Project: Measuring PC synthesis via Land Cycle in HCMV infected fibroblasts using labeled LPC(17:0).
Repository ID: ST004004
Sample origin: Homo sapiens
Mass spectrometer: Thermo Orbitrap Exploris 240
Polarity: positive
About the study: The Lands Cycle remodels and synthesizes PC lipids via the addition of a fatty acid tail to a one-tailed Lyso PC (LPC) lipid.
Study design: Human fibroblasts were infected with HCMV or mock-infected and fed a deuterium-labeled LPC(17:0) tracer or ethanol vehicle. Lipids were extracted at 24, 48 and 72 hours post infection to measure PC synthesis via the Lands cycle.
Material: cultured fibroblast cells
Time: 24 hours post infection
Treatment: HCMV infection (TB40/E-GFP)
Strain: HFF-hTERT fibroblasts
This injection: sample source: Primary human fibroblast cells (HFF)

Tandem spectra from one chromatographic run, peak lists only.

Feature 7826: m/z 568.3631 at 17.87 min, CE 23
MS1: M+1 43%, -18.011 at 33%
{"mz_values": [107.967,189.072,192.799,228.970,287.065,298.015,343.958,483.271,510.942], "intensity_values": [207,88,105,110,106,98,93,999,105]}

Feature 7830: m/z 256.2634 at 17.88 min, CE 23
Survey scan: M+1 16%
{"mz_values": [256.186,256.263], "intensity_values": [7,999]}

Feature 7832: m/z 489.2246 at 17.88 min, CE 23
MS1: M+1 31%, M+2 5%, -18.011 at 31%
{"mz_values": [377.188,433.248,489.224], "intensity_values": [13,12,999]}

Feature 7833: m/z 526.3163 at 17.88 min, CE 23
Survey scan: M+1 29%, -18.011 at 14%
{"mz_values": [67.072,69.082,104.105,107.967,133.086,201.066,220.080,228.960,228.973,305.758,327.202,441.224,442.226,495.293], "intensity_values": [53,66,59,200,70,54,53,110,101,62,63,999,67,54]}

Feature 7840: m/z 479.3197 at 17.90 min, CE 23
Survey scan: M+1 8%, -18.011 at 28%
{"mz_values": [51.943,79.099,202.089,362.999,427.509], "intensity_values": [546,526,999,545,583]}

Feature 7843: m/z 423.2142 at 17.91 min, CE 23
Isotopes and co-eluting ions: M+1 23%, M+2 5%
{"mz_values": [89.060,103.069,133.086,136.006,151.881,228.968,278.146,291.769,423.214], "intensity_values": [7,6,7,8,6,12,6,7,999]}

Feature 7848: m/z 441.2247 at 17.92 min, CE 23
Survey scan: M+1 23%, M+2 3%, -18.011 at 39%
{"mz_values": [441.191,441.224,441.296], "intensity_values": [45,999,27]}

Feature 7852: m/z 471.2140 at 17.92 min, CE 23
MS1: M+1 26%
{"mz_values": [65.066,112.061,153.147,161.914,237.134,275.715,405.322,471.214], "intensity_values": [14,17,17,13,22,16,27,999]}

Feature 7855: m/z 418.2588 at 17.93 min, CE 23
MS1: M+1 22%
{"mz_values": [124.067,166.861,228.969,357.419], "intensity_values": [746,799,999,760]}

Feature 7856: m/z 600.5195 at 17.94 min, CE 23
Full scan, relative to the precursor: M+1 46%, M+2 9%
{"mz_values": [89.060,133.086,134.921,181.958,202.066,202.089,228.969,291.788], "intensity_values": [504,628,436,425,999,798,749,475]}

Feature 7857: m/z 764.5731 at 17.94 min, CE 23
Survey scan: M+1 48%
{"mz_values": [85.101,102.128,122.112,128.937,202.089,228.960,228.971,245.850,282.796,321.309,470.864,568.161,607.389,663.452], "intensity_values": [42,999,28,27,49,32,42,28,26,27,27,32,125,232]}

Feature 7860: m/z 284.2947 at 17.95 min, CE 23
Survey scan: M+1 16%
{"mz_values": [202.078,284.295], "intensity_values": [8,999]}

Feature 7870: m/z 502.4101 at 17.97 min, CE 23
{"mz_values": [59.972,82.994,86.100,92.123,148.093,202.078,266.848,281.052,299.061,303.853,352.866,415.038,488.806], "intensity_values": [152,151,163,143,143,999,160,248,428,176,195,230,162]}

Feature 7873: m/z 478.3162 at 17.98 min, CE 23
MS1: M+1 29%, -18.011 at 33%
{"mz_values": [94.941,202.078,215.750,228.963,402.164], "intensity_values": [253,999,210,347,192]}

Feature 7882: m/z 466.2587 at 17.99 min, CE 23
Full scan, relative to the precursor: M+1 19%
{"mz_values": [57.011,87.006,107.967,130.990,145.190,151.816,230.923,379.072,381.167,466.261], "intensity_values": [605,570,869,506,510,542,524,522,999,522]}

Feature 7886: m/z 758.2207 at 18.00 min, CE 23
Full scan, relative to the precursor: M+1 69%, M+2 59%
{"mz_values": [149.045,167.056,221.085,225.042,239.095,281.051,295.103,299.062,341.019,355.070,359.029,415.036,429.089,503.108], "intensity_values": [152,100,188,79,178,591,95,999,157,500,365,439,625,549]}

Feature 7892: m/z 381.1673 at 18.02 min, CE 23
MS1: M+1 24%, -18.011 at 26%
{"mz_values": [228.966,381.167], "intensity_values": [11,999]}

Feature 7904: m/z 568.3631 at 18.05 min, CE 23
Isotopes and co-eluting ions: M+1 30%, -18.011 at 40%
{"mz_values": [107.967,134.164,135.914,157.098,187.004,202.089,275.251,414.946,419.115,483.270], "intensity_values": [107,118,115,102,109,229,116,115,107,999]}

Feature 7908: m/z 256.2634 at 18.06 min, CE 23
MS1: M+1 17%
{"mz_values": [256.185,256.263], "intensity_values": [8,999]}

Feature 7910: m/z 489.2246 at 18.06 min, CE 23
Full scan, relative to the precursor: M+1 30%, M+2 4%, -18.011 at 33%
{"mz_values": [202.066,228.961,377.187,433.250,489.224], "intensity_values": [8,5,9,14,999]}

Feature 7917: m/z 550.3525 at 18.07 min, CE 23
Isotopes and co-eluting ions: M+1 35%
{"mz_values": [84.890,116.156,123.947,145.042,171.004,202.089,364.055,448.101,495.266], "intensity_values": [523,574,534,504,506,999,568,498,893]}

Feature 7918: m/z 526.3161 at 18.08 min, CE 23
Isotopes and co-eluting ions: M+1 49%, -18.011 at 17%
{"mz_values": [107.967,120.136,133.087,146.192,327.201,441.224,442.229], "intensity_values": [163,61,54,59,86,999,75]}

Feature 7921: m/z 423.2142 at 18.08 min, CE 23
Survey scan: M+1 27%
{"mz_values": [66.884,89.060,133.086,158.978,190.237,217.789,220.913,228.967,423.214], "intensity_values": [7,16,7,5,6,6,6,13,999]}

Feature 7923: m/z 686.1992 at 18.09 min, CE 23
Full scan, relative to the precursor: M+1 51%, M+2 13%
{"mz_values": [221.084,239.095,341.018,343.016,355.071,356.071,357.067,359.028,361.027,429.088,430.090,431.086,491.054,686.199], "intensity_values": [144,184,135,132,480,204,363,243,266,490,433,999,120,115]}

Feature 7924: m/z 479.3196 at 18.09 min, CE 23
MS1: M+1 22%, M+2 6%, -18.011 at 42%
{"mz_values": [57.076,129.033,168.050,202.089,227.750,261.003,345.036], "intensity_values": [466,541,478,999,529,475,621]}

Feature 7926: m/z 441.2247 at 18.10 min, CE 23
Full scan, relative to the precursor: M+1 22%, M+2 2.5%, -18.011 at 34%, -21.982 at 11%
{"mz_values": [441.224,441.298], "intensity_values": [999,36]}

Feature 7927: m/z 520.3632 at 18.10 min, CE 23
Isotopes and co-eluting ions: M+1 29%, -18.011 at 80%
{"mz_values": [83.948,146.088,147.876,228.960,242.800,346.734], "intensity_values": [853,847,823,999,828,989]}

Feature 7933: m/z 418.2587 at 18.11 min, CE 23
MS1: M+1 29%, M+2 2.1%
{"mz_values": [153.902,228.963,257.840,348.192], "intensity_values": [585,999,545,609]}

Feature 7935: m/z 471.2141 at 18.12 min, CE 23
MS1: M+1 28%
{"mz_values": [111.913,202.066,237.133,253.130,471.214], "intensity_values": [17,32,23,15,999]}

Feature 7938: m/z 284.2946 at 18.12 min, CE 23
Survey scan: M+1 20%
{"mz_values": [284.294], "intensity_values": [999]}

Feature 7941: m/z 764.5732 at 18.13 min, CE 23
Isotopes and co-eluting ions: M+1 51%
{"mz_values": [85.101,102.128,103.034,228.971,333.027,336.238,490.993,491.374,550.444,551.328,607.390,648.988,663.453,693.683], "intensity_values": [46,999,34,41,24,26,26,39,25,52,140,30,215,31]}

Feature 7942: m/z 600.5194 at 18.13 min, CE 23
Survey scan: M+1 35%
{"mz_values": [69.061,70.064,70.067,75.994,125.949,199.196,202.089,222.045,293.126,324.867,415.252,495.102,507.746,508.186], "intensity_values": [628,480,469,472,483,599,999,470,574,550,513,578,525,486]}

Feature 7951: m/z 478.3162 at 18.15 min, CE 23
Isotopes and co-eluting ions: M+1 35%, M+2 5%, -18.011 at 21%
{"mz_values": [55.957,60.981,65.009,122.008,184.923,203.808,228.964,308.941,331.217,412.251], "intensity_values": [426,522,419,478,450,498,999,431,473,507]}

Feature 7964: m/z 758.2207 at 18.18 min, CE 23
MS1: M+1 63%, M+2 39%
{"mz_values": [149.045,167.056,221.085,225.043,239.095,281.051,299.062,341.019,355.070,359.029,415.037,429.088,503.107,758.217], "intensity_values": [162,72,233,137,225,484,999,165,533,461,436,759,558,124]}

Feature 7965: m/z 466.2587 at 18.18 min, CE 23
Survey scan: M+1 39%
{"mz_values": [55.987,107.967,119.945,164.973,211.798,228.967,270.097,272.768,381.169], "intensity_values": [420,819,430,402,363,999,365,383,828]}

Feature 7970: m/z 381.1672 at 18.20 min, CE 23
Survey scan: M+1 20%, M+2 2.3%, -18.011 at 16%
{"mz_values": [228.963,381.167], "intensity_values": [6,999]}

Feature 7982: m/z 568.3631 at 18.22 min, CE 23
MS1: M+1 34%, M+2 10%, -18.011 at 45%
{"mz_values": [107.967,140.900,202.078,203.081,228.960,228.972,466.070,483.272,484.272], "intensity_values": [139,81,391,94,96,137,90,999,92]}

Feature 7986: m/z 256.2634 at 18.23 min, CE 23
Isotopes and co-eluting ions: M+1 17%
{"mz_values": [256.263], "intensity_values": [999]}

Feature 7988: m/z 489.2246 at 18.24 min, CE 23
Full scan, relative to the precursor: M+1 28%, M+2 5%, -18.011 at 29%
{"mz_values": [202.077,228.966,377.187,433.249,489.225], "intensity_values": [26,5,15,10,999]}

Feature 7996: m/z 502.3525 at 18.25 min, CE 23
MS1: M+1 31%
{"mz_values": [80.890,81.044,154.958,235.065,281.051,299.061,359.029,470.989], "intensity_values": [457,417,420,424,478,999,449,419]}

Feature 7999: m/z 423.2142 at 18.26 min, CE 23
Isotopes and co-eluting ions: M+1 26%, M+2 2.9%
{"mz_values": [67.060,77.931,80.957,89.060,92.879,130.167,133.086,225.951,228.967,253.145,325.156,342.179,393.204,423.214], "intensity_values": [6,6,7,7,7,6,8,6,11,6,6,6,6,999]}

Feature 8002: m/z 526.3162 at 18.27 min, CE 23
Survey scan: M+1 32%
{"mz_values": [76.002,89.968,107.967,133.086,145.964,152.973,212.772,320.971,353.419,420.214,441.224,442.229], "intensity_values": [76,62,157,91,57,62,72,63,59,78,999,125]}

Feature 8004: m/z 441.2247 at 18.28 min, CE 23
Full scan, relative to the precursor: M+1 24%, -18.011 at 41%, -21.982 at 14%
{"mz_values": [228.965,441.224], "intensity_values": [6,999]}

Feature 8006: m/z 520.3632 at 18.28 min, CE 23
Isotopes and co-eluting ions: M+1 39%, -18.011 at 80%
{"mz_values": [142.149,149.031,221.846,228.049,228.960,245.724], "intensity_values": [755,749,625,600,999,571]}

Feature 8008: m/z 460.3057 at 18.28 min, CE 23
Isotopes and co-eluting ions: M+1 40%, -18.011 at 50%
{"mz_values": [87.959,90.045,105.897,114.965,189.823,203.192,227.110,243.821,278.037,460.304], "intensity_values": [772,726,757,745,818,840,863,801,831,999]}

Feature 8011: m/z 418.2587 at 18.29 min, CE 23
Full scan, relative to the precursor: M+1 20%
{"mz_values": [138.925,144.075,214.827,228.965,258.921,289.260,365.081,418.259], "intensity_values": [474,518,449,876,495,564,441,999]}

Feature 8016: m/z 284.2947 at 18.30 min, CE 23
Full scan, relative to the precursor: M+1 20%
{"mz_values": [284.294], "intensity_values": [999]}

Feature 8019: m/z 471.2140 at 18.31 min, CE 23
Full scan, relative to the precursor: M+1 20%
{"mz_values": [61.060,131.970,145.957,179.191,219.820,271.899,336.061,471.214], "intensity_values": [15,18,14,16,15,14,14,999]}

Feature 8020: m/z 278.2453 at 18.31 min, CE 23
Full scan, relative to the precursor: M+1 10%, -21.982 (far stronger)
{"mz_values": [63.042,79.115,88.003,202.089,278.245], "intensity_values": [180,153,147,311,999]}

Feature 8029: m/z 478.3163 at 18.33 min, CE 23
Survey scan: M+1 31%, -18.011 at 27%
{"mz_values": [72.917,88.916,105.868,228.960,228.972,233.918,393.373,428.120], "intensity_values": [704,608,619,659,999,711,620,593]}

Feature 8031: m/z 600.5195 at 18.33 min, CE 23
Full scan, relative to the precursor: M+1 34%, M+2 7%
{"mz_values": [74.901,109.846,202.089,228.970,293.211,415.255,527.065], "intensity_values": [470,449,999,679,418,672,504]}

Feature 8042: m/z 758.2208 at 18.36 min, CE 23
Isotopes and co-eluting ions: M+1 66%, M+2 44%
{"mz_values": [149.045,202.089,221.085,239.095,281.051,295.103,299.062,341.018,355.070,359.029,415.037,429.089,503.107,758.221], "intensity_values": [89,87,193,192,503,87,999,164,465,415,453,617,601,110]}

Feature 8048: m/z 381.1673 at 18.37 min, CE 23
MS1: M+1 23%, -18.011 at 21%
{"mz_values": [380.352,381.167,381.298,381.355], "intensity_values": [28,999,63,27]}

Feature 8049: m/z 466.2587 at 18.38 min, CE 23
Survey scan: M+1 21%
{"mz_values": [97.121,107.967,130.007,189.794,190.796,202.089,208.251,211.900,228.970,241.226,381.167,420.743], "intensity_values": [414,531,409,491,435,757,445,583,999,481,574,476]}

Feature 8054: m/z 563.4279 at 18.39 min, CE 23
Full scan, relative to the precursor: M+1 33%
{"mz_values": [563.427], "intensity_values": [999]}

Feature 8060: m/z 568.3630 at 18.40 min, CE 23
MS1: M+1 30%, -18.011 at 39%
{"mz_values": [95.127,120.153,129.963,193.838,209.117,228.968,291.259,483.272], "intensity_values": [89,125,93,93,140,125,102,999]}

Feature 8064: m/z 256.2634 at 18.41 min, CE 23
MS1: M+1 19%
{"mz_values": [256.186,256.263], "intensity_values": [7,999]}

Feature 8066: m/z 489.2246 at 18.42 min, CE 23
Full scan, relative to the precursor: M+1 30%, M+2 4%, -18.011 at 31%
{"mz_values": [228.968,377.185,433.249,489.224], "intensity_values": [8,7,10,999]}

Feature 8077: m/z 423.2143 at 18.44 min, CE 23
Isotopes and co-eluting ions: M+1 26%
{"mz_values": [89.060,89.954,133.086,202.066,228.959,228.971,423.214], "intensity_values": [8,7,6,14,7,9,999]}

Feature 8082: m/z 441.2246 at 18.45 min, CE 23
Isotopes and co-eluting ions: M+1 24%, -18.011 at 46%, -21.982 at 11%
{"mz_values": [228.969,441.224], "intensity_values": [6,999]}

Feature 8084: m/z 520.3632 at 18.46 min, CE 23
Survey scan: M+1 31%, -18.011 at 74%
{"mz_values": [58.989,179.855,206.977,228.225,228.960,441.962,459.853,514.010], "intensity_values": [999,830,826,855,797,996,810,912]}

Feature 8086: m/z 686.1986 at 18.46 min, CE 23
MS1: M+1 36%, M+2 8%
{"mz_values": [202.078,221.085,225.043,343.016,355.070,356.070,357.069,359.028,360.029,361.027,429.087,430.090,431.086,686.202], "intensity_values": [434,225,102,140,305,220,323,192,138,293,460,544,999,133]}

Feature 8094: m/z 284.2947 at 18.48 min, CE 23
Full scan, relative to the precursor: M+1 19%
{"mz_values": [202.078,284.295], "intensity_values": [5,999]}

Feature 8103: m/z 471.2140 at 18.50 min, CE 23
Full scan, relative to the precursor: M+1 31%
{"mz_values": [50.968,79.967,168.979,202.078,203.082,228.967,237.134,471.214], "intensity_values": [15,16,15,96,17,44,17,999]}

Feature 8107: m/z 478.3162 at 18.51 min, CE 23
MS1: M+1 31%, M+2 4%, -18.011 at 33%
{"mz_values": [50.951,69.920,97.863,143.153,173.911,228.970,384.749], "intensity_values": [486,468,460,419,445,999,420]}

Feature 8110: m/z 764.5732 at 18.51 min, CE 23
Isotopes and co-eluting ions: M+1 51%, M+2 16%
{"mz_values": [85.101,102.128,113.973,228.967,412.794,491.373,492.579,551.485,607.391,663.453], "intensity_values": [36,999,28,35,27,30,31,28,135,271]}

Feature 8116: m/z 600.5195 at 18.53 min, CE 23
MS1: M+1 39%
{"mz_values": [63.410,76.610,112.691,116.982,133.086,143.575], "intensity_values": [719,812,842,856,999,756]}

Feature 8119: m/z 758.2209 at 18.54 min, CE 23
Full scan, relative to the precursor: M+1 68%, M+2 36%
{"mz_values": [149.045,167.056,221.085,228.967,239.095,281.051,299.061,341.019,355.069,359.027,415.037,429.089,503.107,758.232], "intensity_values": [154,100,212,88,157,440,999,135,546,409,447,641,610,87]}

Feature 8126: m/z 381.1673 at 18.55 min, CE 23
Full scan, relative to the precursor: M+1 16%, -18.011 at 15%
{"mz_values": [380.353,381.167,381.297,381.355], "intensity_values": [23,999,63,32]}

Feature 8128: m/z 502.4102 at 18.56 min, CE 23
{"mz_values": [56.033,79.920,152.998,202.089,281.051,299.062,359.029,394.191,415.038,474.137], "intensity_values": [303,307,311,594,490,999,495,343,657,330]}

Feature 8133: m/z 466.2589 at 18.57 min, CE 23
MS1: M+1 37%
{"mz_values": [88.039,116.897,119.061,175.783,202.089,292.732,363.232,371.001,381.168,422.791], "intensity_values": [521,571,583,597,999,565,491,519,923,625]}

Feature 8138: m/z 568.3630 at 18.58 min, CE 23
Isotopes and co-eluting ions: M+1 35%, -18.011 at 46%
{"mz_values": [107.966,113.890,228.966,464.800,483.271], "intensity_values": [153,119,161,129,999]}

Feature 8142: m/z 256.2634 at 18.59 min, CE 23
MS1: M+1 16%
{"mz_values": [256.263], "intensity_values": [999]}

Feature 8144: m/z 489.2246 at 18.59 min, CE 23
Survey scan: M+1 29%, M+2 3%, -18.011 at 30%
{"mz_values": [228.969,377.187,433.250,489.224], "intensity_values": [8,8,13,999]}

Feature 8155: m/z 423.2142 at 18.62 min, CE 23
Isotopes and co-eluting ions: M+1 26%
{"mz_values": [59.892,89.060,122.906,124.045,133.086,228.963,282.222,392.377,409.945,423.214], "intensity_values": [6,12,6,5,6,16,7,5,6,999]}

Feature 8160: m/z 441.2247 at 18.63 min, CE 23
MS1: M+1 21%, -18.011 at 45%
{"mz_values": [228.966,441.224], "intensity_values": [6,999]}

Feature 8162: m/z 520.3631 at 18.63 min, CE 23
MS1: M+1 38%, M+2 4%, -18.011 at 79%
{"mz_values": [90.977,228.973,313.168], "intensity_values": [946,999,892]}

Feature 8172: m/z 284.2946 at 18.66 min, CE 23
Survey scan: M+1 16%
{"mz_values": [284.294], "intensity_values": [999]}

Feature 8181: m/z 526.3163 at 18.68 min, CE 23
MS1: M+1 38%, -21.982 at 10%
{"mz_values": [57.985,107.967,190.123,202.089,224.899,228.963,327.201,337.665,358.949,418.297,441.224], "intensity_values": [66,193,60,112,65,127,148,70,67,71,999]}

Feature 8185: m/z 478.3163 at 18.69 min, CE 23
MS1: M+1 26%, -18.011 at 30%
{"mz_values": [58.014,65.005,70.888,78.964,81.926,128.971,202.089,228.969], "intensity_values": [461,483,465,451,491,470,999,999]}

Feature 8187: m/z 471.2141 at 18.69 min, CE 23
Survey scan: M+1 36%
{"mz_values": [102.854,228.973,274.900,405.321,471.214], "intensity_values": [14,27,14,23,999]}

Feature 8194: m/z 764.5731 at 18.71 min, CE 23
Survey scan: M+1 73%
{"mz_values": [85.101,102.128,112.129,198.099,202.089,453.878,466.701,467.367,607.389,663.453], "intensity_values": [39,999,31,26,51,27,27,26,145,229]}

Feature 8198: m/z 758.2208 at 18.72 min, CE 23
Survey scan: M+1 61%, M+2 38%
{"mz_values": [149.045,221.085,225.043,228.966,239.095,281.051,299.062,341.018,355.070,359.029,415.036,429.088,503.107,758.216], "intensity_values": [169,152,98,96,181,431,999,148,495,413,447,681,654,116]}

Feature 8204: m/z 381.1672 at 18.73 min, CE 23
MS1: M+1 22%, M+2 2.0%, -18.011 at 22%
{"mz_values": [202.078,381.167], "intensity_values": [32,999]}

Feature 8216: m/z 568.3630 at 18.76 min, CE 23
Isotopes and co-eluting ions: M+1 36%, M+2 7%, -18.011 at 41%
{"mz_values": [75.018,91.925,112.076,202.077,228.970,392.050,483.271], "intensity_values": [126,118,121,713,170,132,999]}

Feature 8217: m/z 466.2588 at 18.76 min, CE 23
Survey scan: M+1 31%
{"mz_values": [99.954,129.118,202.078,202.976,228.969,381.167,464.751], "intensity_values": [166,189,999,178,366,499,172]}

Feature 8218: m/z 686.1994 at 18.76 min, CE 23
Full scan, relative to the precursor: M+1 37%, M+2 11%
{"mz_values": [202.077,203.082,239.095,341.017,355.070,356.071,357.068,359.029,360.029,361.027,429.088,430.089,431.087,686.204], "intensity_values": [475,114,152,146,351,311,275,330,190,205,511,421,999,165]}

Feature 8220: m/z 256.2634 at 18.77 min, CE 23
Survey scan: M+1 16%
{"mz_values": [256.263], "intensity_values": [999]}

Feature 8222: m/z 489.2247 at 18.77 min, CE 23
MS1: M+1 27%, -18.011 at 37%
{"mz_values": [377.186,433.250,489.224], "intensity_values": [7,12,999]}

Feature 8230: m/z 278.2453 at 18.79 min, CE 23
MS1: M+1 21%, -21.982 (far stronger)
{"mz_values": [57.522,66.240,77.556,85.936,94.478,104.166,106.330,109.165,145.313,278.245], "intensity_values": [135,141,143,153,135,136,199,152,136,999]}

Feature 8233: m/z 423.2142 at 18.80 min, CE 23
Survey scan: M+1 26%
{"mz_values": [76.892,85.055,89.060,122.834,133.086,161.808,216.800,228.959,228.972,284.084,323.827,345.722,414.392,423.214], "intensity_values": [7,6,12,7,8,6,7,8,12,7,6,6,6,999]}
